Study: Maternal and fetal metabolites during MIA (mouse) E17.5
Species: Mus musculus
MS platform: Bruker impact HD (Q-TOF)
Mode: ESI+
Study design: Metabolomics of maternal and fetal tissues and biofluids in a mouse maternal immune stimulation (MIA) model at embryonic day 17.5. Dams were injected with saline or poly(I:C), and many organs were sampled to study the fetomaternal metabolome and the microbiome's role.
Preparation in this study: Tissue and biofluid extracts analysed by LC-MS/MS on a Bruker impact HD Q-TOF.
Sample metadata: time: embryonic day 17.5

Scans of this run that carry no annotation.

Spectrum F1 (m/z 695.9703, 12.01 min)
87.044, 536
101.094, 73
239.130, 71
275.131, 65
306.273, 58
308.292, 60
313.271, 58
319.209, 62
326.308, 82
355.266, 68
373.903, 57
525.897, 84
534.536, 74
552.537, 999
553.541, 303
554.555, 74
557.853, 66
559.474, 131
692.557, 96
693.550, 370
693.994, 133
695.976, 627

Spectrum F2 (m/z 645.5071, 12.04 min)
123.114, 27
321.238, 188
322.246, 102
326.276, 46
326.301, 28
337.168, 30
347.255, 796
348.260, 101
349.164, 96
349.268, 57
350.180, 26
361.290, 25
364.187, 52
472.288, 73
473.292, 41
507.430, 35
624.440, 116
625.435, 45
625.531, 44
642.444, 76
643.454, 39
645.507, 999

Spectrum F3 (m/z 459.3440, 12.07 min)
78.056, 99
99.104, 166
107.083, 93
123.040, 137
123.079, 91
142.122, 514
174.147, 295
183.068, 175
197.077, 96
237.044, 88
283.261, 424
284.264, 166
313.134, 96
316.281, 91
419.354, 231
427.837, 143
442.371, 114
443.361, 120
456.408, 476
457.330, 608
457.405, 377
459.344, 999

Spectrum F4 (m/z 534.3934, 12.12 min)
205.043, 58
290.132, 50
293.102, 56
294.114, 227
294.155, 50
295.116, 84
308.131, 66
309.132, 61
322.144, 66
350.172, 74
364.198, 59
378.204, 133
392.226, 69
393.227, 84
406.237, 100
417.373, 63
421.262, 69
449.219, 63
474.426, 53
476.313, 86
531.487, 53
534.396, 999

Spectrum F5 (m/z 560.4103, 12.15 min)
280.093, 32
282.112, 34
293.100, 47
294.108, 221
308.128, 215
309.134, 119
322.144, 32
336.159, 48
350.175, 55
364.192, 37
378.208, 41
392.223, 128
446.272, 39
448.271, 32
460.279, 33
474.300, 33
502.327, 47
503.334, 36
516.349, 37
544.377, 34
546.399, 43
560.411, 999

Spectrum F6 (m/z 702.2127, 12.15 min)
223.064, 777
225.044, 851
227.041, 205
266.994, 226
281.051, 202
285.009, 698
297.086, 233
299.062, 785
300.062, 293
341.017, 191
355.072, 887
356.077, 295
359.029, 532
360.025, 282
371.102, 999
372.102, 350
373.102, 239
429.085, 405
445.123, 708
446.123, 207
559.475, 338
699.459, 219

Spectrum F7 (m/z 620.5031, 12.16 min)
135.081, 74
151.077, 72
176.069, 137
188.068, 74
202.122, 155
231.137, 74
240.113, 62
333.322, 77
352.192, 59
456.306, 65
576.432, 66
590.453, 156
591.463, 109
604.474, 588
605.477, 420
606.483, 146
610.421, 66
617.406, 110
617.475, 144
617.533, 165
618.455, 672
620.505, 999

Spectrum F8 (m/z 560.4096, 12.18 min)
214.092, 37
266.116, 41
280.098, 40
293.121, 45
294.114, 151
295.114, 57
308.128, 119
309.130, 58
338.232, 44
355.254, 54
378.200, 82
392.218, 85
406.238, 82
502.333, 67
503.331, 48
504.363, 37
516.347, 64
544.383, 47
545.394, 47
546.395, 56
558.463, 39
560.409, 999

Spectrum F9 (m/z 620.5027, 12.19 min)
178.128, 37
202.125, 128
204.111, 37
217.141, 50
264.271, 59
424.389, 37
455.388, 37
576.440, 82
577.447, 112
578.456, 46
590.453, 45
600.528, 37
604.473, 642
605.476, 331
606.462, 50
606.493, 45
617.404, 66
617.474, 118
617.528, 103
618.454, 180
618.551, 45
620.501, 999

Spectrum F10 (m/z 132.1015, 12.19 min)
74.938, 109
86.097, 999
97.011, 136
111.023, 275
120.024, 225
132.104, 893

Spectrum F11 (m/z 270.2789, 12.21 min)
181.031, 54
197.080, 79
206.124, 70
216.069, 38
227.256, 82
231.114, 57
255.178, 51
268.282, 76
270.282, 999

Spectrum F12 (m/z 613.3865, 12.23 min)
106.050, 153
121.098, 80
135.119, 70
159.079, 70
237.223, 67
275.276, 70
294.242, 132
295.243, 80
381.277, 60
423.353, 58
424.366, 98
425.392, 139
489.303, 58
595.463, 139
596.472, 63
610.344, 184
610.403, 115
610.566, 69
611.255, 72
611.357, 75
611.459, 102
613.389, 999

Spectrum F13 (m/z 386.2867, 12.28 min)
106.064, 999
107.068, 109
338.344, 42
386.283, 123

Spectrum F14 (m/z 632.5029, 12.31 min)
133.100, 26
151.072, 26
174.093, 28
202.121, 72
217.147, 27
306.147, 41
310.143, 26
320.162, 32
322.146, 29
325.158, 36
338.174, 94
351.180, 43
366.207, 57
372.101, 33
588.435, 41
589.452, 32
616.478, 206
617.478, 110
629.403, 28
630.368, 29
630.482, 35
632.502, 999

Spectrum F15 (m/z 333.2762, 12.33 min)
136.121, 49
137.092, 47
145.084, 52
166.103, 47
177.165, 66
189.088, 63
250.254, 55
257.243, 52
259.081, 71
285.898, 77
300.863, 36
301.284, 52
301.929, 33
304.814, 58
305.225, 66
313.274, 47
331.154, 52
331.234, 93
333.278, 999

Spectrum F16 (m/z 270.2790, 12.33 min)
123.082, 74
127.078, 33
210.153, 35
224.125, 52
251.164, 37
253.160, 31
267.908, 45
270.277, 999

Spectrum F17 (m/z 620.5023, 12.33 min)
121.104, 26
174.090, 30
188.106, 50
202.124, 118
203.129, 28
217.148, 82
247.239, 27
265.256, 37
311.296, 80
312.307, 30
336.154, 30
560.456, 28
561.446, 23
576.440, 80
577.446, 23
604.473, 477
605.474, 159
606.482, 45
617.508, 56
617.546, 28
618.501, 43
620.502, 999

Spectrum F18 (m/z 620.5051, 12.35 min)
99.077, 18
187.150, 16
188.110, 27
202.121, 110
203.125, 32
216.137, 17
217.148, 34
311.297, 47
326.170, 19
337.275, 18
560.441, 39
576.447, 73
577.445, 25
591.464, 21
604.472, 421
605.474, 169
606.474, 43
617.500, 33
618.469, 40
618.521, 24
618.900, 19
620.503, 999

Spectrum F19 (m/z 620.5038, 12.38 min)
174.092, 24
188.104, 24
202.122, 133
216.139, 39
217.144, 42
261.229, 19
293.174, 24
337.272, 52
339.292, 36
561.456, 23
576.447, 74
577.444, 29
578.453, 19
590.455, 26
599.507, 42
604.473, 439
605.473, 160
606.481, 51
617.447, 29
617.515, 115
618.511, 86
620.502, 999

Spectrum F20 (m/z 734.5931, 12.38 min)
87.043, 44
184.075, 223
236.150, 459
237.157, 41
266.284, 50
280.299, 62
284.295, 161
302.304, 58
456.369, 38
474.380, 340
475.383, 140
496.360, 90
534.525, 147
552.535, 416
553.534, 135
570.544, 411
571.549, 308
572.551, 47
731.484, 40
732.540, 59
732.595, 84
734.594, 999

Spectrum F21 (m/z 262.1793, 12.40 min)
77.037, 55
133.974, 61
149.057, 66
161.094, 90
208.134, 53
220.860, 45
228.895, 50
231.125, 63
243.896, 48
259.906, 53
262.178, 999

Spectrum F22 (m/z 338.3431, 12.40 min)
85.067, 81
85.104, 94
93.068, 101
109.088, 88
109.101, 101
121.100, 78
125.129, 78
134.095, 107
135.119, 85
138.131, 94
152.041, 75
167.031, 72
173.070, 78
175.145, 104
181.085, 81
190.172, 85
237.144, 78
295.188, 75
319.306, 75
321.314, 153
326.663, 101
338.341, 999

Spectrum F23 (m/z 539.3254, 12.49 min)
183.043, 65
253.041, 72
264.264, 162
275.275, 77
282.278, 195
309.103, 72
327.119, 74
365.161, 94
421.226, 102
422.234, 82
441.215, 190
476.193, 68
477.300, 117
478.299, 230
497.278, 767
498.284, 413
499.280, 142
522.493, 114
537.269, 74
537.323, 246
537.539, 100
539.326, 999

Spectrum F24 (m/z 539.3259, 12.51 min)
123.119, 126
131.092, 120
143.110, 92
147.107, 92
256.262, 131
282.278, 322
309.106, 106
331.172, 104
365.178, 115
421.237, 199
441.211, 168
477.296, 190
495.270, 126
497.277, 999
498.279, 263
499.266, 106
523.845, 95
525.521, 104
537.247, 162
537.339, 319
537.421, 182
539.325, 806

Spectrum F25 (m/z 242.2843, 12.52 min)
82.027, 85
97.062, 72
170.002, 66
175.004, 64
179.978, 93
211.085, 66
233.902, 48
240.752, 45
242.287, 999

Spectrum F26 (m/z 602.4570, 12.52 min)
174.093, 50
188.074, 35
188.107, 47
204.101, 97
322.138, 57
323.151, 89
324.161, 36
334.241, 59
348.159, 99
348.191, 36
348.254, 55
363.181, 47
376.181, 49
391.216, 81
404.225, 66
474.300, 77
516.355, 76
531.364, 39
544.373, 59
572.416, 59
586.430, 65
602.456, 999

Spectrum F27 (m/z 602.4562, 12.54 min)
123.118, 32
175.113, 31
204.100, 105
277.215, 35
322.145, 69
323.149, 63
324.148, 28
334.146, 33
334.246, 41
348.157, 85
349.163, 34
376.189, 87
390.211, 29
404.221, 42
432.255, 32
446.268, 56
474.298, 90
502.331, 35
516.351, 33
544.385, 47
572.415, 66
602.457, 999

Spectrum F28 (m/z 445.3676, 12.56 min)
104.991, 287
105.052, 261
106.066, 248
109.102, 281
122.066, 229
125.128, 235
137.060, 509
139.074, 300
149.098, 333
150.084, 261
151.076, 294
177.090, 255
194.089, 229
208.985, 235
333.241, 281
333.288, 248
361.280, 333
385.331, 411
399.372, 229
403.353, 640
417.373, 366
443.308, 999

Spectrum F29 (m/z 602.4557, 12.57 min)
135.079, 29
175.111, 38
204.101, 150
322.145, 48
323.150, 69
324.156, 33
348.160, 69
349.160, 43
362.173, 47
376.184, 32
390.205, 38
404.222, 66
405.225, 36
433.253, 30
446.268, 70
474.299, 49
516.352, 66
530.363, 32
544.369, 32
573.415, 36
599.452, 33
602.455, 999

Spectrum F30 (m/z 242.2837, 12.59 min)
81.072, 72
84.042, 57
84.089, 68
139.032, 48
199.223, 77
201.161, 53
213.900, 75
224.963, 40
242.282, 999

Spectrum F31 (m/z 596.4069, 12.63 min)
293.140, 38
308.159, 42
321.135, 236
322.143, 116
323.153, 112
334.143, 81
336.160, 82
338.174, 80
339.177, 52
348.157, 65
362.178, 37
377.205, 36
378.202, 75
390.203, 78
445.267, 104
446.270, 64
512.314, 172
513.312, 49
593.492, 114
594.296, 36
594.501, 61
596.409, 999

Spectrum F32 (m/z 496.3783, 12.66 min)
147.119, 55
161.096, 83
178.087, 40
187.030, 42
188.106, 552
189.108, 95
190.087, 108
216.139, 999
217.133, 124
218.114, 116
219.123, 92
234.149, 824
235.149, 169
287.232, 42
453.332, 73
454.337, 47
471.357, 39
493.310, 75
494.260, 48
494.311, 67
494.548, 74
496.379, 843

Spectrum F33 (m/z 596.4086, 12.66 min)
145.096, 79
293.142, 76
306.149, 76
312.328, 64
320.132, 110
321.133, 184
322.145, 179
334.147, 124
336.154, 63
338.176, 151
339.184, 59
348.155, 143
378.211, 122
405.375, 59
429.267, 67
444.257, 59
445.261, 68
512.312, 143
513.310, 81
593.485, 532
594.482, 180
596.410, 999

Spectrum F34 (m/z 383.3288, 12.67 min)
87.031, 67
97.066, 119
107.084, 117
134.961, 77
157.016, 87
161.094, 124
162.102, 89
174.932, 77
175.112, 156
187.154, 74
193.195, 97
194.942, 92
205.954, 74
217.063, 102
228.939, 84
247.239, 112
271.991, 134
302.160, 74
381.186, 89
381.341, 77
381.377, 114
383.333, 999

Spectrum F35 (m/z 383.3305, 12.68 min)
85.104, 60
87.045, 73
117.090, 65
121.103, 68
122.072, 58
123.118, 135
156.140, 63
161.134, 108
173.135, 58
189.161, 65
200.134, 65
208.212, 70
247.243, 168
257.049, 60
301.141, 58
324.157, 65
348.286, 68
381.148, 60
381.192, 133
381.331, 178
381.387, 55
383.334, 999

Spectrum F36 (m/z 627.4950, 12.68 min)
87.042, 75
188.107, 80
217.141, 77
225.044, 71
237.220, 134
266.249, 213
294.242, 278
299.065, 95
350.175, 146
366.207, 94
381.273, 103
399.292, 75
522.448, 72
609.490, 178
610.485, 80
616.468, 999
617.467, 134
624.462, 103
625.396, 147
625.472, 158
625.518, 81
627.493, 319

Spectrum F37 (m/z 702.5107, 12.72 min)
184.073, 238
252.270, 108
253.271, 68
264.268, 780
265.272, 160
282.278, 161
285.245, 54
306.282, 57
339.289, 167
340.288, 57
364.261, 70
502.494, 71
520.506, 308
522.521, 55
538.521, 64
561.488, 999
562.491, 364
563.489, 77
682.555, 90
683.564, 93
700.521, 63
702.504, 492

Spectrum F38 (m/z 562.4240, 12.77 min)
266.123, 31
278.118, 45
293.111, 39
294.111, 187
295.116, 64
308.127, 320
309.133, 77
322.144, 43
350.175, 76
364.190, 59
378.204, 61
379.215, 32
392.224, 87
406.238, 89
407.246, 30
420.255, 64
448.283, 32
462.300, 54
504.351, 30
546.391, 47
559.390, 32
562.425, 999

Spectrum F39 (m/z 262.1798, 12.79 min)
119.086, 36
172.089, 41
179.094, 43
206.119, 43
219.121, 41
244.882, 50
262.182, 999

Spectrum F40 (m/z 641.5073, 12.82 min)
106.049, 222
123.116, 145
145.060, 306
219.210, 188
232.132, 176
237.222, 394
266.249, 249
279.185, 153
294.242, 999
295.235, 176
312.263, 207
336.168, 161
363.177, 184
363.214, 161
399.280, 230
536.471, 402
623.438, 195
623.499, 356
624.449, 237
626.431, 199
639.525, 237
641.517, 769

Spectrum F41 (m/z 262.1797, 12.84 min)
90.925, 110
110.042, 98
133.095, 64
164.107, 79
187.107, 86
189.094, 92
193.990, 49
195.005, 101
245.130, 119
262.183, 999

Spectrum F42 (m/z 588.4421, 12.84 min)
174.090, 47
188.107, 79
280.138, 42
292.137, 53
293.102, 50
294.113, 243
295.115, 67
308.124, 179
322.139, 53
350.178, 90
364.190, 106
378.203, 79
392.219, 72
393.226, 45
420.250, 48
476.323, 44
530.368, 107
544.367, 42
574.424, 42
585.458, 60
585.485, 57
588.440, 999

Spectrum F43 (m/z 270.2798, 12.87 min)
82.072, 75
83.086, 40
123.082, 55
123.112, 55
137.129, 67
194.995, 60
195.091, 55
201.164, 102
249.145, 80
270.279, 999

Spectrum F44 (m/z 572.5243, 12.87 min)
95.009, 41
106.061, 46
121.060, 36
123.118, 36
137.131, 36
252.269, 115
264.270, 233
265.257, 87
270.282, 66
272.258, 46
282.278, 387
283.250, 38
283.279, 195
294.316, 39
295.232, 39
300.287, 286
536.495, 54
551.573, 39
554.514, 672
555.519, 141
556.117, 50
572.524, 999

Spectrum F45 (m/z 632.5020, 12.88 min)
95.057, 58
151.073, 58
189.103, 93
202.120, 166
210.072, 59
217.140, 58
267.123, 55
304.143, 58
306.150, 56
310.142, 61
322.142, 149
326.137, 60
336.163, 70
338.170, 133
349.176, 114
350.177, 66
615.490, 84
616.471, 668
617.471, 343
629.479, 70
630.498, 144
632.499, 999

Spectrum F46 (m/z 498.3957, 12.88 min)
85.102, 74
112.125, 68
117.099, 56
172.077, 60
173.081, 193
175.087, 101
186.094, 63
187.034, 127
187.097, 60
188.036, 100
191.096, 85
201.117, 476
202.120, 196
205.045, 61
216.138, 999
217.140, 117
431.354, 309
432.350, 76
454.334, 159
496.333, 66
496.379, 103
498.390, 145

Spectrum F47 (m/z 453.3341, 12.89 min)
83.061, 15
118.929, 15
187.036, 440
188.040, 38
205.045, 18
451.292, 21
451.343, 20
453.334, 999

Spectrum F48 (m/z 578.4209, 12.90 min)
174.093, 35
240.097, 25
254.117, 30
255.130, 32
267.102, 25
268.096, 92
280.130, 26
282.110, 40
283.121, 85
284.130, 26
310.138, 28
533.400, 87
534.403, 99
535.337, 37
535.398, 394
536.408, 107
537.396, 41
550.422, 151
551.426, 131
576.490, 45
576.526, 41
578.421, 999

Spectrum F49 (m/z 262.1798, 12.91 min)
125.097, 63
134.072, 54
155.067, 75
168.012, 51
176.048, 72
189.099, 94
205.119, 98
206.122, 42
262.182, 999

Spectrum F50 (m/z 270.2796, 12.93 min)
83.084, 64
123.086, 57
123.116, 48
165.094, 39
192.135, 69
211.149, 66
268.270, 140
270.281, 999

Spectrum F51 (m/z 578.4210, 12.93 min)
137.059, 82
137.111, 83
253.022, 67
264.272, 68
266.114, 70
268.097, 132
282.120, 62
296.131, 97
296.255, 72
444.229, 77
533.405, 117
534.401, 145
535.401, 513
536.387, 65
550.428, 150
551.420, 191
564.567, 68
575.420, 92
576.409, 200
576.444, 180
576.506, 95
578.420, 999

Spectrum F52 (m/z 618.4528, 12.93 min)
202.124, 161
292.133, 149
307.116, 87
317.146, 131
320.126, 163
321.134, 224
324.154, 101
334.141, 239
374.174, 84
416.366, 90
585.401, 101
586.430, 116
592.474, 84
600.445, 999
601.452, 446
602.442, 105
602.477, 130
604.470, 369
605.478, 175
615.457, 98
615.543, 99
616.473, 420

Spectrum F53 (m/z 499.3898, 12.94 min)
151.076, 91
165.057, 89
167.071, 232
168.077, 52
177.089, 33
179.070, 42
188.040, 31
189.040, 34
193.086, 44
203.109, 31
207.102, 43
221.117, 58
431.352, 999
432.357, 192
455.343, 33

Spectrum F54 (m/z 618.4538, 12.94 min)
121.099, 124
229.116, 126
262.127, 116
268.959, 114
286.871, 141
292.128, 116
334.146, 230
335.152, 139
337.270, 151
375.176, 121
399.285, 114
430.227, 119
585.415, 154
600.438, 934
601.443, 379
604.463, 381
605.472, 182
615.527, 126
616.362, 144
616.424, 136
616.469, 999
618.449, 474

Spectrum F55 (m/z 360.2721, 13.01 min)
121.103, 13
123.028, 8
123.090, 9
130.066, 14
153.087, 12
164.051, 10
164.074, 12
176.044, 10
183.070, 16
184.105, 11
201.113, 10
234.113, 12
241.147, 11
243.132, 9
249.121, 20
270.215, 10
279.085, 9
326.282, 10
337.952, 10
343.263, 16
344.159, 15
360.272, 999

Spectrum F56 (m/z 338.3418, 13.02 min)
161.079, 73
165.167, 69
170.156, 109
191.070, 86
198.187, 69
212.201, 69
218.113, 102
220.212, 76
229.050, 73
233.149, 92
256.257, 73
261.251, 112
265.113, 119
293.286, 82
296.160, 86
297.267, 73
303.302, 86
304.309, 112
324.738, 158
325.238, 105
333.746, 99
338.345, 999

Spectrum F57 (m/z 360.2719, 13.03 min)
95.013, 62
147.021, 35
151.091, 28
153.933, 32
161.128, 64
164.035, 37
164.053, 62
169.001, 44
176.986, 39
193.081, 62
325.252, 27
338.784, 42
342.274, 37
360.272, 999

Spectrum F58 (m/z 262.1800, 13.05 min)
97.099, 101
128.068, 82
134.106, 68
139.060, 46
145.050, 68
146.081, 109
159.031, 54
179.103, 68
187.006, 93
189.097, 90
199.002, 60
205.107, 106
237.891, 65
247.157, 84
262.176, 999

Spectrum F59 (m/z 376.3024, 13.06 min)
97.066, 46
106.064, 999
107.068, 170
121.100, 41
124.111, 38
156.144, 45
185.129, 38
197.122, 41
207.211, 31
213.093, 39
217.200, 31
222.156, 35
242.894, 53
271.064, 34
337.302, 42
374.212, 67

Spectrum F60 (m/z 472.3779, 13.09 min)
109.064, 123
139.146, 91
155.086, 94
164.070, 91
188.107, 511
189.126, 228
191.089, 94
203.104, 80
204.106, 106
215.843, 91
216.141, 999
218.123, 120
234.146, 648
235.155, 237
327.834, 86
351.200, 83
411.356, 151
451.362, 108
457.203, 114
469.316, 86
470.395, 280
472.375, 908
